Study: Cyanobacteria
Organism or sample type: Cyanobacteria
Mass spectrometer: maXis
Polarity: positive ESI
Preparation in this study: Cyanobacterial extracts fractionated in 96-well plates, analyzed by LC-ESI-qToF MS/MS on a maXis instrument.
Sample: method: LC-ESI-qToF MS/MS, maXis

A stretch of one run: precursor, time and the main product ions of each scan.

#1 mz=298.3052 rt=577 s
298.3095:706 258.2678:77 257.2636:215 256.2643:999 254.2782:69 222.1220:86 186.1034:67 185.8863:77 109.1036:65 97.0980:72

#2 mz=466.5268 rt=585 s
445.3687:393 444.8868:477 433.2892:999 427.3555:409 315.2408:363 280.2424:371 270.2964:379 242.2806:802 226.9532:477 146.1077:439

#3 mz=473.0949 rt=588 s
471.3292:69 471.1069:999 288.0335:38 286.0356:112 272.0225:24 268.0201:30 173.1169:36 172.1167:160 128.1436:51 116.0526:96

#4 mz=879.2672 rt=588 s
476.1095:76 475.0954:83 474.1051:76 473.1035:734 472.1068:256 471.1030:999 269.0326:76 226.9540:115 200.9530:89 172.1146:161

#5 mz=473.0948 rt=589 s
471.3378:48 471.1053:999 354.1121:21 288.0360:21 270.0191:34 173.1183:36 172.1165:138 128.1453:29 116.0553:48

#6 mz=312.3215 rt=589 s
310.3057:793 310.2776:758 304.2767:724 270.2767:655 229.1684:982 226.9651:707 194.9989:655 173.0992:707 113.9630:999 88.1137:948

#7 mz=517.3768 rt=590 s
515.3713:564 514.3571:447 500.3777:458 499.3845:999 356.2802:482 338.8564:517 300.1317:447 226.9471:517 219.0944:529 172.1160:435

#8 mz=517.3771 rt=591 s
515.3627:999 466.7856:259 443.3419:563 380.9444:250 377.9686:218 333.1531:254 311.9323:291 246.0890:291 242.9218:218 226.9509:377

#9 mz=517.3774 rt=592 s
515.3606:999 505.7590:135 500.3763:143 499.3807:306 488.8663:132 410.8625:135 382.2933:132 243.9448:143 238.0728:155 110.0683:126

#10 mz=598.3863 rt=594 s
596.5974:704 596.4248:804 595.9223:550 595.3887:461 532.4036:313 430.9113:343 363.9488:319 308.2242:390 226.9541:999 210.1181:302

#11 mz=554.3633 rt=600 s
552.3204:806 535.6862:911 524.3773:823 518.8361:999 485.3552:754 418.8809:841 418.2497:946 417.2449:806 296.3406:788 284.8057:823

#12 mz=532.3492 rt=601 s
530.3702:842 529.8868:823 521.8766:823 453.7879:960 395.2261:960 366.0496:901 320.8234:823 226.9570:862 188.1038:999 180.0624:823

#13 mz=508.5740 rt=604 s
508.5762:999 506.2735:115 490.5418:117 469.3680:185 465.8912:127 446.2505:122 440.1623:117 373.2084:125 271.3370:112 226.9507:205

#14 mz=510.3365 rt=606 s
508.5793:999 499.8566:298 470.3664:185 469.3654:389 373.7205:287 329.2521:119 272.3382:125 254.1376:122 210.1169:159 144.0743:145

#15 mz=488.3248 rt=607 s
488.3271:999 486.5163:63 486.3452:100 485.3603:166 452.0757:83 421.3219:151 421.2285:74 230.9698:65 159.9154:59 130.9742:68

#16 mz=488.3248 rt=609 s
488.3312:999 486.5020:102 486.3507:261 485.3510:150 420.8898:95 402.8392:99 362.2282:111 226.9535:111 208.0560:92 172.1128:85

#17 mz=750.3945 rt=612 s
750.3971:157 712.4409:71 712.3807:259 711.3795:594 710.3856:542 709.3787:999 693.3524:79 521.2819:57 505.2476:50 226.9532:103

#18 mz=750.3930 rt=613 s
713.4329:67 713.3849:88 712.3798:201 711.3818:494 710.3840:398 709.3780:999 653.3121:79 546.7751:51 360.9727:59 226.9514:101

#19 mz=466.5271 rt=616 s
466.5338:999 352.7947:7 270.3173:9 254.1435:5 226.9432:7 214.2566:6

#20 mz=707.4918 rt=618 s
707.5015:999 705.4023:231 466.5207:78 446.2801:80 428.1112:76 362.8421:70 228.0842:70 226.9507:76 163.1077:75 158.9749:70

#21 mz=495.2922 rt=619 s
492.5480:536 226.9547:999

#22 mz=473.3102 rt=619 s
471.3236:208 471.1078:200 418.2598:257 417.2550:999 362.1920:242 361.1923:410 306.1346:353 305.1303:669 249.0686:374 172.1166:149

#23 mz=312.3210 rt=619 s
310.3055:999 184.8886:587 176.9090:650 107.0508:856 99.0096:618

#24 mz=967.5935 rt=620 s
967.6051:232 497.3008:93 496.3038:286 495.5681:394 495.2994:999 494.5641:872 430.9173:98 401.9300:53 294.9452:71 226.9556:124

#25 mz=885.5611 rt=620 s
591.2609:91 496.3032:490 495.5705:250 495.2990:999 494.5652:462 414.2729:125 413.2686:412 410.4739:194 301.1365:104 226.9525:105

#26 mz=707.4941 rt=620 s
707.5027:999 705.4813:127 705.4139:94 704.5323:117 703.5487:102 567.8952:90 501.5099:111 319.1646:96 255.1512:102 226.9532:109

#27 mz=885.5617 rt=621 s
592.2764:187 591.2566:214 496.5652:203 496.3005:330 495.5689:344 495.2998:999 494.5669:474 453.3682:157 414.2676:165 413.2615:222

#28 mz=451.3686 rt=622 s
451.3740:999 449.3593:16 449.1906:27 413.2683:53 394.2126:16 346.2812:16 334.8219:18 302.1749:15 289.0892:17 210.0961:14

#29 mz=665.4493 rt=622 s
665.4587:999 663.4440:69 648.4515:106 647.4514:221 535.3542:81 409.2214:81 391.2053:94 351.1790:72 283.1500:62 279.1205:52

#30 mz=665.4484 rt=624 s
649.4584:266 648.4501:540 647.4500:999 535.3586:404 491.3354:340 409.2187:390 391.2099:502 373.2016:250 305.1752:216 226.9580:228

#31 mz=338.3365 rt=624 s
338.3414:999 322.3172:76 321.3150:166 303.3004:158 282.2868:58 247.2419:65 240.2376:61 198.1882:79 163.1517:60 128.1110:75

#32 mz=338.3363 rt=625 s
322.3192:383 321.3188:999 303.3031:287 254.2517:237 191.1816:294 184.1698:234 149.1373:255 141.1371:273 139.1099:191 97.0627:184

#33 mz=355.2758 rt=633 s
353.3695:534 353.2688:945 316.1888:698 315.1942:999 314.1912:766 296.3373:547 282.2788:534 231.1222:575 216.0620:602 120.8660:739

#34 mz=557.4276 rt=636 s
555.8439:965 555.4289:999 554.3684:826 514.9595:826 420.7923:723 417.3884:878 294.1391:706 226.9540:826 220.0774:688 158.9692:740

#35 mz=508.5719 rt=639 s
506.5572:518 506.4312:510 505.3229:452 490.3945:488 471.7944:423 413.2702:510 379.9231:401 306.8939:642 280.3094:416 226.9517:999

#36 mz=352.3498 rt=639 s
350.3399:940 350.1861:744 314.1907:607 304.2564:705 288.8611:881 256.0905:705 245.1294:999 240.8849:686 237.1068:666 235.1185:705

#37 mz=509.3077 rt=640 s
507.5540:525 507.4109:454 507.2907:402 506.5694:357 492.5551:409 469.3685:487 462.1159:383 308.8898:402 226.9500:999 158.9650:467

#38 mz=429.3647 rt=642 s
427.3587:410 426.3631:579 254.1974:143 226.9520:999 173.1352:384 147.1175:170 135.1208:183 131.0887:149 117.0712:149 109.1040:230

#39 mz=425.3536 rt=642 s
423.0788:903 393.7407:790 360.2095:790 325.9208:999 277.1953:742 231.2552:725 190.9033:709 186.2227:709 168.0950:806 146.1245:774

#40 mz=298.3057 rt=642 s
274.1979:419 255.1674:393 252.8807:651 241.9453:473 197.7910:348 186.8915:366 184.8904:999 182.8942:366 179.1825:348 158.9687:526

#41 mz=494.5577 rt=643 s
494.5636:999 492.5587:48 469.3529:32 453.3685:30 425.3462:28 270.3156:36 243.2619:25 242.2833:35 226.9507:30 158.9655:48

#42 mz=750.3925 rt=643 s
750.3961:71 713.3813:161 712.3775:283 711.3774:530 710.3802:443 709.3777:999 494.5791:77 430.9142:88 388.8546:68 226.9532:116

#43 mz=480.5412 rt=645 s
480.5478:999 477.3933:24 445.6959:16 444.3020:16 396.2393:18 282.8999:18 257.2628:22 256.3047:16 256.2670:34 158.9663:16

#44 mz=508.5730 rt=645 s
508.5779:999 506.5267:74 492.5498:103 466.5403:67 466.2566:73 441.2906:76 306.8912:155 284.3056:82 235.9054:76 185.1914:67

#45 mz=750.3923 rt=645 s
747.8382:77 746.8510:93 712.3812:257 711.3760:556 710.3811:358 709.3760:999 693.3441:63 430.9088:67 226.9527:184 158.9624:71

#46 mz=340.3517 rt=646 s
338.3373:999 321.3344:652 303.3196:507 285.9524:550 211.9305:507 152.1991:522 109.1015:550

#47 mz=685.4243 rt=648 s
685.4319:999 641.3824:87 453.8911:72 420.8754:69 379.9190:89 362.9279:117 336.9433:119 226.9465:129 176.9358:69 158.9662:171

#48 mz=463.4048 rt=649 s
383.2310:527 362.6689:417 361.6841:461 331.2567:417 282.9074:417 262.8856:439 242.2780:439 226.9490:999 158.9668:703 146.8544:483

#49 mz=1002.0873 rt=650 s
702.8619:124 552.3558:114 524.6027:246 523.6006:477 522.5959:999 480.5471:99 456.8423:109 430.9134:126 320.8646:135 226.9493:215

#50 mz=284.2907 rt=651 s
284.2949:999 282.2541:52 279.9088:67 268.2929:51 247.2396:74 214.1085:67 207.1559:54 133.9754:71 126.9717:49 85.0614:68

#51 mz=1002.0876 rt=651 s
902.3441:85 840.8199:89 524.8124:177 523.5975:537 522.5965:999 508.3387:90 396.8344:99 327.0134:95 253.7952:106 226.9506:174

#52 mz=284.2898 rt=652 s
273.2095:653 266.2860:999 262.9092:602 261.8976:641 241.1344:679 226.9500:666 223.0774:641 220.9362:653 139.1198:705 125.1368:666

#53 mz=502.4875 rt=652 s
502.4940:999 500.5194:212 499.3592:98 499.3276:75 370.3240:103 324.3250:132 236.2360:74 226.9517:153 184.8883:89 158.9633:101

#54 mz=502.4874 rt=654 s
500.5185:500 500.3936:304 388.8428:293 370.3345:398 321.8667:435 320.8617:315 227.9528:353 226.9503:999 184.8880:439 158.9644:263

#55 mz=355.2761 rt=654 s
353.2521:453 335.1177:581 323.8820:488 286.2980:569 284.2931:999 276.0293:453 230.9882:453 158.9631:406 123.1365:569 100.0757:476

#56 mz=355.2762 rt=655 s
353.2664:675 337.3424:482 314.1988:447 312.3244:421 286.9792:473 285.2959:482 284.2934:999 218.9293:552 158.9631:412 126.0761:456

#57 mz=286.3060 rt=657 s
286.3094:999 284.2949:675 268.3055:55 226.9534:73 202.8751:26 198.0311:35 197.7875:27 131.0722:28 127.1485:24 97.0662:28

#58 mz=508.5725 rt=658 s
508.5791:999 506.5701:35 506.3149:43 505.5013:38 504.4990:48 503.5005:70 502.4911:35 370.3307:33 306.8848:32 226.9530:37

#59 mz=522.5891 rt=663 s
520.5835:366 320.8645:366 270.3165:999

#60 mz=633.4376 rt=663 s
498.8949:167 445.3443:368 430.9130:451 362.9249:604 281.2295:154 226.9500:999 212.0973:220 211.0933:453 158.9633:196 131.0840:138

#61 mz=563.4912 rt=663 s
561.4000:247 560.3806:205 525.8547:162 430.9153:565 362.9263:999 328.8521:177 294.9367:173 282.0958:254 226.9523:568 158.9644:477

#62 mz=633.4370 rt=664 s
630.5026:193 445.3467:193 430.9109:419 423.3816:193 362.9256:573 294.9389:193 226.9533:999 212.0944:196 211.0928:455 158.9636:619

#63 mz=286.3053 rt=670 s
243.9400:785 231.9352:856 221.0464:820 217.1336:892 216.9753:820 160.0455:767 150.9711:820 149.1131:999 148.0406:767 145.9723:767

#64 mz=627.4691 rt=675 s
625.7750:893 625.4533:694 624.7805:999 624.6774:811 584.5758:623 462.9890:564 363.0153:717 357.2910:541 227.0022:905 151.1935:611

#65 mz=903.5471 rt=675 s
901.7599:150 885.7773:210 772.0534:148 703.0364:296 591.3975:229 549.3892:139 547.3727:130 431.0156:214 363.0177:333 227.0084:999

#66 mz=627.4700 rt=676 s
625.7864:480 625.6550:338 624.7809:999 607.5239:259 509.2171:264 431.0141:362 420.9894:274 355.3640:289 227.0108:563 159.0060:274

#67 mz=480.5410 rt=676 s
446.4192:999 439.4229:677 414.8080:692 371.2646:677 367.2360:707 351.0169:861 229.2902:646 206.9228:707 184.9335:784 176.0026:661

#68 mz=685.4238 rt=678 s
683.0515:817 621.8674:999 619.7394:727 425.6545:981 415.9798:763 243.0361:763 229.0715:872 228.1354:781 227.0625:745 211.1150:708

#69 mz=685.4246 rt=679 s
683.8588:982 682.8409:688 664.7748:720 523.1209:753 489.5279:737 464.4723:999 323.0182:671 321.0103:671 244.0733:802 146.1876:769

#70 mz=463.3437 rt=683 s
461.6717:238 420.9151:206 398.2656:217 327.2045:201 259.2086:190 257.0687:190 227.0605:999 201.1910:233 159.0393:201 122.1116:222

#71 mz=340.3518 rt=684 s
301.2226:480 184.9726:506 143.0301:571 102.1416:999 101.8689:571

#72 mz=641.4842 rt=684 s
639.8027:905 620.9750:671 553.5918:733 515.5724:624 483.7754:624 431.1243:640 427.5081:827 339.2107:765 337.0821:624 227.0590:999

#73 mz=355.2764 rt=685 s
353.4375:999 341.3404:192 301.8134:188 252.9988:183 227.0601:202 185.0672:206 176.9123:188 149.0078:174 120.1416:238 100.1242:188

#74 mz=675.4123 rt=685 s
673.8078:436 673.7865:362 402.3596:311 265.2430:311 264.2615:348 244.0624:318 227.0647:577 159.0377:311 147.1932:621 146.1843:999

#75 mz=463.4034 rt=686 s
415.9948:426 339.1260:365 327.0395:287 282.2573:400 227.0625:721 171.0826:382 159.0435:999 157.0655:356

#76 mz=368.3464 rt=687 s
299.1291:599 259.0226:433 255.0267:422 254.0088:444 252.9982:999 235.1676:466 219.1562:533 179.0745:477 103.8781:411 101.1081:566

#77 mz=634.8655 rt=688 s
632.7473:96 567.1927:95 499.1451:237 431.1235:760 364.1031:131 363.1023:803 295.0839:150 227.0625:999 211.1987:115 159.0408:286

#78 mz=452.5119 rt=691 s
413.4556:796 383.3783:564 359.4024:536 309.7623:753 261.8409:579 254.2775:999 184.9840:536 181.0733:680 179.0696:593 135.1147:521

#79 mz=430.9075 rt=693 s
428.5156:26 363.1065:34 295.0760:31 228.0654:36 227.0619:999 171.1478:21 159.0406:184 153.1272:140 141.9511:20 107.0098:27

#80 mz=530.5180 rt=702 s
528.6756:151 501.0299:84 431.0240:157 417.3533:104 363.0173:103 295.0122:98 244.0230:90 228.0124:104 227.0089:999 159.0056:179

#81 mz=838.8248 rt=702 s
771.0343:189 705.0624:129 703.0399:314 635.0397:254 567.0311:306 499.0262:137 431.0215:189 363.0167:256 295.0139:129 227.0084:999

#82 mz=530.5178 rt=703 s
528.8113:594 363.1081:200 328.0168:225 325.0274:190 257.1079:236 228.0606:184 227.0637:999 159.0451:210 147.0509:205 122.1641:236

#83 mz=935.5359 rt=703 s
625.5767:342 580.5500:721 579.5520:999 535.5332:424 534.5314:856 534.4977:408 504.5110:347 503.4935:636 476.4908:297 227.0646:432

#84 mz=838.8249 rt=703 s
704.2111:106 703.2098:216 635.1947:252 568.1928:121 567.1725:310 499.1487:252 431.1298:127 363.1125:191 227.0664:999 159.0456:231

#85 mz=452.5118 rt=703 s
450.5395:823 413.4681:744 363.1226:979 259.1550:803 227.0695:959 217.2305:999 178.2206:823 159.0380:744 149.0347:823 145.0587:783

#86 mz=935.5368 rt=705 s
625.4172:224 580.4055:964 579.4046:999 552.3739:353 551.3984:230 535.4012:496 534.3883:868 504.3716:630 503.3647:372 493.3440:325

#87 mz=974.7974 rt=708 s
839.2375:204 703.2034:477 635.1888:135 567.1607:172 467.7649:122 466.7590:126 431.1177:374 363.1041:366 228.0690:162 227.0615:999

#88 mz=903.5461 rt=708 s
901.9926:161 885.9778:300 771.2181:215 703.1941:346 635.1873:246 592.5513:165 591.5427:220 431.1236:228 227.0618:999 159.0430:191

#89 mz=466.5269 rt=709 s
464.5318:282 464.3927:338 463.5234:338 425.2680:324 423.2631:282 399.2864:317 284.8879:303 228.0140:324 227.0058:999 159.0046:255

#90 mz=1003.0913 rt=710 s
932.9918:123 524.9417:143 499.0196:123 498.6847:130 496.6897:196 495.6865:297 494.6868:999 363.0128:118 227.0071:464 158.9996:112

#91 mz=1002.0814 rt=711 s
839.0168:94 703.0190:124 612.3454:102 522.9775:94 496.6826:149 495.6805:489 494.6767:999 388.9418:176 363.0015:91 227.0022:199

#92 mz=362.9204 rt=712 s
361.4026:68 361.3647:63 361.3339:79 361.3091:49 305.3121:45 293.0949:57 250.0589:54 227.0558:999 160.0427:63 159.0359:774

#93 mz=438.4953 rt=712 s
436.6914:777 435.4734:822 391.3360:866 371.3294:689 301.3007:999 272.0851:888 159.0349:888

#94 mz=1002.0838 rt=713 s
771.2113:131 567.1408:118 508.7696:172 499.1234:118 496.7946:138 495.7941:481 494.7917:999 494.7430:115 489.1145:118 227.0556:273

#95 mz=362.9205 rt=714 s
361.3307:97 361.3046:53 347.2846:48 262.2149:45 229.0665:54 228.0606:70 227.0570:999 184.9715:49 160.0403:58 159.0381:738

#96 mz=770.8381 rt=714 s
768.9725:152 767.9404:126 635.1762:251 567.1495:154 499.1328:359 431.1122:215 363.0961:278 228.0602:152 227.0559:999 159.0372:118

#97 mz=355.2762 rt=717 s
353.4252:999 353.3557:520 342.9070:492 296.9447:577 221.0424:605 121.1192:591

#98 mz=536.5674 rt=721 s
534.8184:869 534.7228:629 533.7141:601 520.8007:527 494.7646:860 490.0405:740 472.0236:768 405.1150:555 244.0727:509 227.0592:999

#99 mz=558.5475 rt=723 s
555.6072:705 525.0850:661 419.8321:793 353.0655:838 346.2642:720 295.0859:720 286.0693:661 254.7685:867 227.0575:882 217.0299:999

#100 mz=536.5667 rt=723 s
534.0920:883 533.7971:563 521.9147:576 521.8310:602 494.7671:986 490.0446:576 463.3571:538 227.0610:999 201.0492:538 181.8366:666

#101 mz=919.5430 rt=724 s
591.5439:509 579.5696:559 578.5678:770 564.5392:487 563.5327:999 535.5220:529 519.5235:549 518.4833:493 506.5118:621 477.4919:460

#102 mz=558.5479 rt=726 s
556.8605:999 556.7602:458 556.1279:597 517.7845:541 516.7532:486 515.8337:666 489.5234:541 353.1068:486 271.1013:500 227.0623:528

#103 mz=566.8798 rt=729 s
566.8873:125 564.8715:93 499.1384:86 432.1321:104 431.1236:999 364.1010:105 363.1012:952 295.0832:253 227.0618:775 159.0398:285

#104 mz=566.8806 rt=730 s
564.6489:56 437.4019:54 431.1214:505 365.1010:112 364.1045:102 363.1013:905 312.0355:74 295.0800:311 227.0616:999 159.0402:324

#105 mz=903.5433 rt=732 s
901.9837:107 771.2299:195 635.1802:236 591.5504:105 499.1374:199 494.7964:123 431.1256:199 363.1029:205 295.0704:109 227.0606:999

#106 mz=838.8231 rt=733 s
771.2232:153 704.1976:156 703.2041:503 635.1861:378 567.1619:999 499.1409:159 431.1221:456 363.1009:238 295.0798:153 227.0609:914

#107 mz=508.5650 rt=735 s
506.8277:999 506.7539:897 477.3982:978 439.3717:795 438.0724:754 427.1986:734 421.0323:734 371.3365:978 362.6614:836 167.1498:978

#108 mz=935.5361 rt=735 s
934.0338:427 667.5956:281 663.5997:273 643.5643:367 567.5251:303 557.4755:513 431.1224:411 363.1031:393 321.0130:322 227.0615:999

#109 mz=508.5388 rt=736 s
506.8102:865 506.7466:596 478.4909:865 472.0329:671 466.9127:671 466.7320:596 400.2617:626 302.9176:656 159.0419:999 89.0970:582

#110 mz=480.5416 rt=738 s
478.7598:999 463.7261:555 426.0022:650 399.4176:730 279.2449:571 277.0668:618 253.0018:698 227.0654:698 212.0003:682 102.1382:761

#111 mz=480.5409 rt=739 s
478.7759:557 478.7280:999 476.5027:737 443.1960:737 417.2461:802 277.2657:573 164.1929:639 163.0190:671 159.0426:983

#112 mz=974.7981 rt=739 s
907.2592:125 839.2496:444 703.1976:125 494.8031:158 466.7665:167 431.1233:222 363.0976:317 229.0707:154 227.0612:999 159.0379:148

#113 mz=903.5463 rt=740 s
885.9890:164 771.2250:151 703.2008:389 635.1837:245 607.5504:166 592.5607:135 591.5393:138 431.1196:402 363.1035:221 227.0618:999

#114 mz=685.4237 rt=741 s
683.8778:757 682.8930:856 681.8976:999 621.7412:261 431.1295:273 396.0786:304 363.1009:310 356.2451:273 227.0632:490 210.0598:279

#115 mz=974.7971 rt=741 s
839.2318:131 771.2162:187 703.1936:210 635.1809:165 494.8032:138 467.7554:203 431.1267:201 363.1005:273 295.0801:174 227.0621:999

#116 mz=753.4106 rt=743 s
750.8669:111 711.7083:177 710.7256:97 693.1642:87 687.7786:124 686.7647:546 685.7626:999 295.0825:111 227.0581:165 159.0421:124

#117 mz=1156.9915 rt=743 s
1095.1968:53 764.1165:58 685.7675:54 499.1390:69 496.8097:126 495.8084:453 494.8050:999 458.0756:52 431.1228:73 227.0597:104

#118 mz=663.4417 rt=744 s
661.7496:158 607.6837:408 551.5986:342 496.5111:348 495.5110:999 440.4163:174 439.4133:686 383.3279:402 363.1020:288 227.0616:433
